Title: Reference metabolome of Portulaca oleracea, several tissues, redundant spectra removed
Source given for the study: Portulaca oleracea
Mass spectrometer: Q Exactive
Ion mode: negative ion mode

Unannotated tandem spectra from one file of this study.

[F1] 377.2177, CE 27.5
<mz_array>59.0125 71.0125 73.0282 85.0282 89.0232 101.0232 113.0232 161.0446 335.2073</mz_array>
<intensity_array>100.0 17.7 5.9 9.4 5.0 14.5 7.4 9.5 21.3</intensity_array>

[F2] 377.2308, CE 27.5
<mz_array>59.0125 171.1016 277.2172 278.2215 295.2278 296.2313 317.2095 361.1991 377.2292</mz_array>
<intensity_array>23.1 28.9 34.9 4.2 100.0 8.6 32.1 6.0 23.9</intensity_array>

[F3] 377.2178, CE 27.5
<mz_array>59.0125 71.0125 73.0282 85.0282 89.0231 101.0232 113.0232 161.0446 335.2072</mz_array>
<intensity_array>100.0 19.4 4.5 9.2 6.8 14.1 9.6 10.2 21.8</intensity_array>

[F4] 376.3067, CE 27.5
<mz_array>59.0125</mz_array>
<intensity_array>100.0</intensity_array>

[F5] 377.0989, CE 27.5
<mz_array>61.9870 135.0441 152.0707 314.1033</mz_array>
<intensity_array>100.0 10.0 5.7 25.6</intensity_array>

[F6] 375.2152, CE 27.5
<mz_array>59.0125 70.0690 95.0490 121.1012 171.1018 231.2110 275.2017 276.2060 278.1132 293.2124 294.2153 315.1940 359.1838 375.2143</mz_array>
<intensity_array>46.9 5.0 4.3 28.8 63.1 4.9 100.0 8.2 11.2 77.9 7.0 43.6 7.1 30.8</intensity_array>

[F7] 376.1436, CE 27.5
<mz_array>58.0285 59.0124 74.0234 116.0494 129.1023 160.0759 162.0219 171.1131 204.0666 211.1331 221.0932 242.1183 301.1555 332.1975</mz_array>
<intensity_array>13.7 5.0 96.1 24.7 100.0 19.3 22.4 44.9 5.9 9.9 7.6 39.7 18.4 7.5</intensity_array>

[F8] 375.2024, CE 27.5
<mz_array>59.0125</mz_array>
<intensity_array>100.0</intensity_array>

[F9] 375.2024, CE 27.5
<mz_array>59.0125 71.0125 73.0281 83.0127 85.0282 89.0232 95.0127 99.0075 101.0233 113.0233 119.0338 161.0448 331.2128 375.2024</mz_array>
<intensity_array>100.0 90.9 14.5 9.5 29.8 60.1 7.6 7.6 69.6 37.3 26.7 22.7 8.4 23.9</intensity_array>

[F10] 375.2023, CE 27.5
<mz_array>58.0047 59.0125 71.0125 72.9917 83.0125 85.0282 89.0232 95.0124 101.0232 113.0232 119.0338 195.1384 213.1490 375.2022</mz_array>
<intensity_array>2.3 46.1 24.1 2.2 2.0 5.4 19.1 1.9 16.2 7.4 7.5 8.8 4.0 100.0</intensity_array>

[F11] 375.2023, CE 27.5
<mz_array>59.0125</mz_array>
<intensity_array>100.0</intensity_array>

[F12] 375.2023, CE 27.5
<mz_array>59.0125</mz_array>
<intensity_array>100.0</intensity_array>
